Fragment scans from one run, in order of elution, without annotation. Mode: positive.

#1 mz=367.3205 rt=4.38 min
peak;m/z;Relative intensity
1;322.3115;12
2;301.1364;3
3;280.0940;3
4;149.0227;2
5;145.0991;2
6;89.1161;32
7;88.1130;100

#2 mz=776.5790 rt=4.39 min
peak;m/z;Relative intensity
1;776.5784;100
2;758.5654;19
3;617.5173;2
4;591.5112;1
5;184.0721;15

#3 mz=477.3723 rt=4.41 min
peak;m/z;Relative intensity
1;477.3676;100
2;460.4574;3
3;460.3825;5
4;460.2874;5
5;459.3897;5
6;445.3948;3
7;442.3459;5
8;442.3260;3
9;441.3292;3
10;436.3266;4
11;417.3319;3
12;404.3823;1
13;391.2809;2
14;340.1785;2
15;329.1652;2
16;314.2780;3
17;301.1456;4
18;279.1653;2
19;234.8853;1
20;197.0709;2
21;149.0210;2
22;102.1292;5
23;97.0634;1
24;95.0789;1
25;87.0606;1
26;86.0706;2
27;84.0819;2
28;59.0629;18

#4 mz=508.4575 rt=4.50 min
peak;m/z;Relative intensity
1;508.4587;100
2;491.4312;69
3;473.4332;3
4;467.3522;2
5;448.3061;2
6;435.2284;9
7;391.2859;2
8;323.1159;5
9;239.1444;10
10;177.1162;3
11;133.0837;6
12;118.1240;6
13;118.0856;3
14;118.0413;3
15;107.0719;1
16;89.0587;3
17;59.0643;2

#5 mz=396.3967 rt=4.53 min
peak;m/z;Relative intensity
1;396.3939;84
2;379.3715;11
3;379.3533;7
4;379.3029;12
5;378.3382;6
6;364.3385;4
7;338.3475;8
8;184.0691;4
9;137.1302;3
10;118.1208;9
11;118.0810;3
12;117.1031;4
13;59.0623;100

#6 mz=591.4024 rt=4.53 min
peak;m/z;Relative intensity
1;574.3832;10
2;573.5377;4
3;573.4821;2
4;533.3480;100
5;530.3854;4
6;431.3882;2
7;59.0642;11

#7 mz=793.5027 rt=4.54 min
peak;m/z;Relative intensity
1;793.5119;100
2;775.4933;3
3;775.4567;2
4;735.5893;2
5;735.5085;1
6;734.4564;7
7;733.5063;1
8;652.5019;2
9;621.5126;3
10;515.4529;5
11;482.2569;2
12;391.2787;2
13;385.2722;33
14;311.2579;45
15;293.2284;1
16;184.0690;4

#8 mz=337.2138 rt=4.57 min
peak;m/z;Relative intensity
1;337.2098;52
2;279.0988;2
3;59.0628;100

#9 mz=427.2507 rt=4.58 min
peak;m/z;Relative intensity
1;427.2509;100
2;410.4095;1
3;410.3648;1
4;409.3850;1
5;409.3614;1
6;409.3322;1
7;392.3445;1
8;377.3327;1
9;329.1635;1
10;329.1489;1
11;329.1372;3
12;283.1142;1
13;261.0770;4
14;247.0617;10
15;219.0216;1
16;194.9934;2
17;180.9786;2
18;178.9986;21
19;164.9846;10
20;129.0532;2
21;126.1353;1
22;105.0276;1
23;59.0613;1

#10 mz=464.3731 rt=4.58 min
peak;m/z;Relative intensity
1;464.3723;57
2;447.4035;86
3;447.2821;4
4;447.2625;5
5;446.3581;3
6;432.3767;2
7;429.2516;100
8;428.2354;7
9;427.2459;4
10;423.3239;100
11;419.3020;3
12;405.2973;4
13;403.3646;5
14;382.3183;2
15;293.1704;4
16;249.0608;7
17;248.0633;3
18;195.1194;6
19;180.9984;10
20;180.0014;4
21;178.9995;3
22;171.1380;3
23;166.9796;4
24;133.0868;5
25;102.1360;2
26;89.0606;5
27;74.0976;24

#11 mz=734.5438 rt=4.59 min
peak;m/z;Relative intensity
1;734.5401;100
2;716.5351;4
3;716.5045;2
4;676.4921;96
5;593.5103;13
6;575.5053;18
7;549.4910;3
8;184.0724;21

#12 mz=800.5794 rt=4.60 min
peak;m/z;Relative intensity
1;800.5760;100
2;798.0036;1
3;782.5579;29
4;764.5363;2
5;742.5062;1
6;741.5153;1
7;659.5367;1
8;659.5127;1
9;641.5110;4
10;413.2706;1
11;393.2922;1
12;392.2897;3
13;391.2826;3
14;375.2584;1
15;184.0719;12

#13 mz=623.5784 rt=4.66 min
peak;m/z;Relative intensity
1;623.5790;100
2;605.5944;2
3;605.4676;6
4;563.3973;2
5;563.2322;1
6;547.5444;1
7;547.5127;5
8;528.2255;1
9;522.3946;1
10;505.4799;2
11;297.2260;1
12;286.2464;10
13;88.1141;1
14;59.0620;8

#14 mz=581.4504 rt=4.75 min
peak;m/z;Relative intensity
1;581.4543;100
2;414.2795;4
3;303.1507;12
4;303.1323;5
5;302.1455;23
6;301.1448;29
7;88.1089;4
8;59.0633;14

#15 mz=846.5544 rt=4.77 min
peak;m/z;Relative intensity
1;846.5621;100
2;828.6241;1
3;828.5673;2
4;828.5260;1
5;810.7206;1
6;803.4982;1
7;788.6093;1
8;788.5760;2
9;788.5134;1
10;787.4929;15
11;786.4833;1
12;770.5671;1
13;663.4969;11
14;388.2876;1
15;386.2820;2
16;385.2704;1
17;364.3086;1
18;363.2875;2
19;184.0733;2

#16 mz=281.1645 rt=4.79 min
peak;m/z;Relative intensity
1;281.1669;23
2;207.0909;21
3;206.0887;6
4;205.0880;4
5;151.0279;100
6;150.0263;80
7;149.0224;59
8;123.0333;5
9;122.0340;4
10;121.0268;4
11;93.0324;3

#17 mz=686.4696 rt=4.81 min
peak;m/z;Relative intensity
1;686.4741;100
2;684.3040;1
3;627.4008;11
4;523.4312;2
5;503.4045;7
6;481.4191;4
7;408.3289;1
8;408.3094;1
9;391.2866;34
10;279.1588;10
11;261.1451;1
12;205.0839;2
13;184.0715;2
14;167.0327;2
15;149.0226;10
16;146.9814;2
17;113.1331;1

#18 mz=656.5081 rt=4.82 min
peak;m/z;Relative intensity
1;654.3958;5
2;639.5382;2
3;639.4780;3
4;621.5077;2
5;621.4508;5
6;621.4091;6
7;603.4916;2
8;597.3989;13
9;597.3765;4
10;591.3765;10
11;589.4776;4
12;579.3470;2
13;552.5189;2
14;549.3010;2
15;481.3797;5
16;467.3723;100
17;451.4263;2
18;383.2415;73
19;369.2375;2
20;309.0432;8
21;281.0124;4
22;280.2524;3
23;266.1753;3
24;155.1064;4
25;146.9781;3
26;109.0999;3

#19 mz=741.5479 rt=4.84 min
peak;m/z;Relative intensity
1;741.5400;100
2;724.5450;1
3;723.5106;8
4;682.4751;19
5;626.5200;1
6;600.4991;3
7;582.4894;1
8;558.4854;9
9;552.5129;1
10;503.2968;1
11;502.3014;1
12;378.2729;1
13;365.2616;1
14;364.2565;1
15;362.2735;1
16;361.2709;1
17;360.2593;1
18;359.2523;1
19;195.0010;1
20;184.0720;4

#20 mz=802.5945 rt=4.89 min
peak;m/z;Relative intensity
1;802.5903;100
2;800.0157;1
3;784.5819;17
4;756.5669;1
5;661.5344;1
6;643.5377;1
7;617.5201;1
8;185.0718;1
9;184.0726;13

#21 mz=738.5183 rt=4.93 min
peak;m/z;Relative intensity
1;738.5107;100
2;721.4993;39
3;720.5005;4
4;703.4922;10
5;597.4879;8
6;549.4886;4
7;375.2542;9
8;364.2638;2
9;339.2888;24
10;313.2737;59
11;311.2579;52
12;285.2414;20
13;279.2717;1
14;184.0718;2

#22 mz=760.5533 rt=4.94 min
peak;m/z;Relative intensity
1;760.5545;100
2;742.5397;10
3;717.4440;2
4;702.5054;37
5;637.4821;1
6;619.5218;13
7;619.4587;2
8;601.5212;6
9;575.5198;1
10;575.4954;1
11;517.4710;1
12;496.3393;1
13;339.2891;1
14;184.0727;14

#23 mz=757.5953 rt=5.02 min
peak;m/z;Relative intensity
1;739.5533;3
2;739.5016;13
3;699.5188;3
4;698.4952;4
5;698.4634;3
6;698.4446;3
7;697.5245;100
8;638.4541;22
9;616.5048;6
10;598.4875;11
11;574.5112;2
12;572.4865;2
13;514.4589;10
14;367.3807;3
15;314.2733;2
16;184.0729;3

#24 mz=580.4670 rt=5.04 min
peak;m/z;Relative intensity
1;580.4670;100
2;563.5055;2
3;563.4686;2
4;414.2612;1
5;325.3114;2
6;302.1453;52
7;301.1402;53
8;104.1079;3
9;59.0633;7

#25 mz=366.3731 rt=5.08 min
peak;m/z;Relative intensity
1;366.3730;70
2;284.2947;23
3;88.1132;100

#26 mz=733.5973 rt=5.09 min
peak;m/z;Relative intensity
1;715.5404;20
2;701.4886;3
3;700.5099;2
4;678.5112;3
5;675.5441;100
6;592.5082;36
7;574.4870;5
8;548.4914;8
9;548.4675;16
10;548.3260;2
11;465.3467;5
12;455.3087;9
13;301.1339;3
14;185.0797;4
15;184.0723;55

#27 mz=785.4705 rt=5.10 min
peak;m/z;Relative intensity
1;785.4737;100
2;767.5448;16
3;750.5182;1
4;749.5047;2
5;741.4891;4
6;727.5119;3
7;726.5021;2
8;703.5007;2
9;700.4896;28
10;667.4602;2
11;644.5322;25
12;641.4327;1
13;641.4138;2
14;626.5245;16
15;600.5026;12
16;599.5090;1
17;517.4113;1
18;516.2682;2
19;513.2924;2
20;495.4400;2
21;457.1964;4
22;429.1644;2
23;376.2523;2
24;342.3040;1
25;341.3039;2
26;339.2893;1
27;185.0783;1
28;184.0724;8

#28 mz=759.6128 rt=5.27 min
peak;m/z;Relative intensity
1;741.5443;8
2;701.5584;100
3;618.5135;11
4;600.5068;3
5;574.4910;13
6;314.2814;2
7;184.0734;29

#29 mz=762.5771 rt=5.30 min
peak;m/z;Relative intensity
1;762.5753;26
2;704.5214;100
3;621.5434;3
4;184.0733;16

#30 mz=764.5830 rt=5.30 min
peak;m/z;Relative intensity
1;747.5183;4
2;746.5109;15
3;706.5288;100
4;705.5250;15
5;623.5031;3
6;579.5256;2
7;364.2590;3
8;339.2896;5
9;311.2588;4
10;185.0750;4
11;184.0728;14

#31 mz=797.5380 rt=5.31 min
peak;m/z;Relative intensity
1;797.5429;100
2;780.6060;1
3;779.5900;1
4;779.5386;3
5;779.5015;1
6;761.5130;2
7;739.5672;7
8;738.4853;1
9;726.5038;1
10;715.5095;1
11;708.5307;1
12;708.4707;1
13;694.4929;2
14;656.5494;1
15;625.5176;3
16;612.5024;5
17;611.4778;1
18;519.4937;6
19;387.3007;1
20;361.2755;14
21;340.2988;1
22;339.2893;26
23;338.2848;1
24;327.2849;1
25;313.2755;1
26;269.2204;1
27;185.0764;1
28;184.0732;5

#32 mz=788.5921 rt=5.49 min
peak;m/z;Relative intensity
1;788.5839;24
2;771.5176;5
3;730.5383;100
4;603.5269;3
5;599.5041;44
6;313.2746;3
7;184.0735;14

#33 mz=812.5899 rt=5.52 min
peak;m/z;Relative intensity
1;794.6061;3
2;794.5730;3
3;754.5396;100
4;671.5569;6
5;671.4996;3
6;653.5467;2
7;627.5261;76
8;626.5219;14
9;625.5166;10
10;184.0725;18

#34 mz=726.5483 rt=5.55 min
peak;m/z;Relative intensity
1;709.5121;4
2;667.4283;70
3;585.4827;5
4;543.4382;64
5;537.4843;100
6;521.4584;15
7;184.0727;27
8;146.9813;7

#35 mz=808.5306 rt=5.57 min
peak;m/z;Relative intensity
1;790.5711;14
2;667.5294;4
3;649.5181;2
4;623.5026;100
5;482.3621;3
6;184.0726;15

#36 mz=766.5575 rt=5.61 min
peak;m/z;Relative intensity
1;766.5538;58
2;749.5342;47
3;748.5249;7
4;731.5223;14
5;713.5141;4
6;625.5174;5
7;577.5182;8
8;341.3061;19
9;339.2904;98
10;313.2744;100
11;311.2585;16
12;184.0732;2

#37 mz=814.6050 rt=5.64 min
peak;m/z;Relative intensity
1;814.5981;54
2;756.5536;100
3;625.5184;14
4;184.0730;18

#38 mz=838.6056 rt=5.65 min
peak;m/z;Relative intensity
1;838.6021;26
2;780.5526;100
3;697.5073;4
4;653.5385;7
5;184.0737;12

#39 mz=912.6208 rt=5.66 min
peak;m/z;Relative intensity
1;912.6171;31
2;895.5674;12
3;854.5701;100
4;635.5359;40
5;184.0735;8

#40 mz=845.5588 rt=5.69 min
peak;m/z;Relative intensity
1;845.5584;100
2;828.6133;4
3;828.5614;9
4;827.5546;4
5;785.5857;4
6;758.5740;19
7;741.5266;13
8;725.5714;3
9;725.5425;5
10;703.5889;30
11;703.5579;8
12;660.5673;21
13;659.5399;6
14;621.4908;4
15;585.5298;46
16;505.2302;4
17;503.2909;4
18;503.2694;3
19;444.2248;4
20;392.3078;7
21;391.3163;11
22;390.3078;13
23;389.3003;13
24;341.2968;12
25;340.2939;15
26;339.2953;7
27;339.2799;3
28;184.0745;14

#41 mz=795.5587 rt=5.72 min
peak;m/z;Relative intensity
1;795.5604;100
2;778.6058;1
3;778.5664;27
4;777.6038;5
5;777.5644;6
6;760.5578;2
7;760.5305;2
8;737.6029;1
9;654.5459;10
10;623.4897;4
11;610.5164;1
12;606.5490;4
13;342.3034;13
14;342.2872;4
15;341.2955;32
16;340.2970;30
17;339.2926;22
18;186.0777;3
19;185.0728;5
20;184.0723;19

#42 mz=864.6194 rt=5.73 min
peak;m/z;Relative intensity
1;864.6077;60
2;846.5964;3
3;806.5670;100
4;781.5367;2
5;184.0742;12

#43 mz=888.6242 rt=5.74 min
peak;m/z;Relative intensity
1;871.5664;29
2;830.5715;24
3;628.5405;6
4;611.5356;100
5;184.0739;3

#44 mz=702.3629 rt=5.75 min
peak;m/z;Relative intensity
1;685.5969;5
2;685.5655;12
3;685.5409;2
4;184.0726;100
5;124.9993;4

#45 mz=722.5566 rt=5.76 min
peak;m/z;Relative intensity
1;722.5497;100
2;720.2249;1
3;718.5416;1
4;704.5888;1
5;703.5732;1
6;693.5232;2
7;693.0109;5
8;683.4485;1
9;682.4681;1
10;682.4445;2
11;656.4574;1
12;656.4115;1
13;581.4974;1
14;537.5013;2
15;537.4773;1
16;521.5180;2
17;520.5107;9
18;503.5051;1
19;502.4986;8
20;462.8013;2
21;280.2637;2
22;264.2710;1
23;184.0729;5

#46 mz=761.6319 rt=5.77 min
peak;m/z;Relative intensity
1;761.6248;15
2;703.5750;100
3;576.5101;3
4;184.0731;26

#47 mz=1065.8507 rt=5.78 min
peak;m/z;Relative intensity
1;1065.8444;17
2;726.5605;12
3;725.5590;58
4;704.5806;16
5;703.5704;100
6;666.4843;10
7;542.4924;4
8;184.0729;14

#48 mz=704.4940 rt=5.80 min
peak;m/z;Relative intensity
1;702.3303;9
2;686.5673;21
3;185.0750;44
4;184.9619;5
5;184.0726;100
6;125.0000;10
7;86.0979;4

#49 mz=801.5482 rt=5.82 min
peak;m/z;Relative intensity
1;801.5483;100
2;783.5720;1
3;783.5480;1
4;765.5521;1
5;765.5226;1
6;742.4619;1
7;706.5395;1
8;682.4528;2
9;652.4324;1
10;629.5461;2
11;616.5354;13
12;615.5323;2
13;614.5208;1
14;613.5242;1
15;602.5388;1
16;602.5007;1
17;601.5356;1
18;503.2974;2
19;444.2234;3
20;367.3203;1
21;365.3056;21
22;363.2899;2
23;363.2746;1
24;341.3071;2
25;339.2885;20
26;337.2670;1
27;265.2528;1
28;184.0734;3

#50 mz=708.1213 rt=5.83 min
peak;m/z;Relative intensity
1;706.2833;5
2;186.0778;24
3;185.0759;49
4;184.0730;100
5;125.0002;7
6;86.0983;3

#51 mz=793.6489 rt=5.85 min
peak;m/z;Relative intensity
1;776.5494;11
2;775.5423;3
3;758.5369;5
4;740.5187;3
5;706.5381;100
6;652.5327;3
7;634.5287;2
8;341.3051;2
9;340.2934;20
10;339.2904;20
11;338.2781;3
12;337.2721;2
13;184.0733;26

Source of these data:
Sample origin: Mus musculus
Genotype: wild type
Treatment: BSA (control)
Material: macrophages
Method: QTOF positive mode
Project: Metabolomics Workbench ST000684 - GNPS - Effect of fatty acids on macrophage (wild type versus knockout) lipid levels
